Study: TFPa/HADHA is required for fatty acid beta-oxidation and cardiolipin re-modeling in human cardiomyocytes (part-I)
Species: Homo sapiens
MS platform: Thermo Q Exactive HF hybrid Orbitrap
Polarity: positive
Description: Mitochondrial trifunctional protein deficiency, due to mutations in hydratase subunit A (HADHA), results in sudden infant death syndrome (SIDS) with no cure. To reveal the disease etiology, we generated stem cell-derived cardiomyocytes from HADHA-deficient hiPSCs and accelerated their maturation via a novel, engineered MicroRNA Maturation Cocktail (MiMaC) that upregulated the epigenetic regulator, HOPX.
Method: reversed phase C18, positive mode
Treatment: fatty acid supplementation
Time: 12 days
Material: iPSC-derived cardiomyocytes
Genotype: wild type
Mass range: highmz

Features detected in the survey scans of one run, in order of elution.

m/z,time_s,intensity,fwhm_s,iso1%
1489.5964,276,1.6e5,5,-
1866.3767,276,1.5e5,2,127
1864.8796,276,1.4e5,5,-
1542.0586,276,1.0e5,2,-
1563.1059,276,9.9e4,4,-
1898.8492,276,9.3e4,6,-
1872.8754,276,8.9e4,6,134
1966.8134,276,8.5e4,6,-
1713.9466,276,7.9e4,2,-
1853.3779,276,3.2e5,2,-
1828.8914,276,2.9e5,4,-
1840.8787,276,1.9e5,3,-
1855.3737,276,1.9e5,3,126
1928.8221,276,1.5e5,3,-
1447.6098,276,1.5e5,1,-
1836.8783,276,1.2e5,5,-
1846.3758,276,1.2e5,2,118
1428.7890,276,1.2e5,4,-
1815.3901,277,3.3e5,3,165
1811.3885,277,2.6e5,3,85
1799.8943,277,2.1e5,4,-
1825.3829,277,2.1e5,4,-
1818.8839,277,2.0e5,3,101
1842.3887,277,1.9e5,3,96
1800.3941,277,1.6e5,3,-
1831.8797,277,1.6e5,4,-
1848.8809,277,1.5e5,3,-
1839.3797,277,1.3e5,4,148
1441.0752,277,1.3e5,3,-
1429.4601,277,1.2e5,3,-
1825.8848,277,1.2e5,4,-
1798.8922,277,1.2e5,4,-
1525.5808,277,1.1e5,4,-
1438.6117,277,1.1e5,3,-
1944.8272,277,9.0e4,6,-
1406.4053,277,3.0e5,3,89
1446.1039,277,2.7e5,2,-
1794.9072,277,2.7e5,3,159
1822.3855,277,2.3e5,3,100
1821.8779,277,2.2e5,3,-
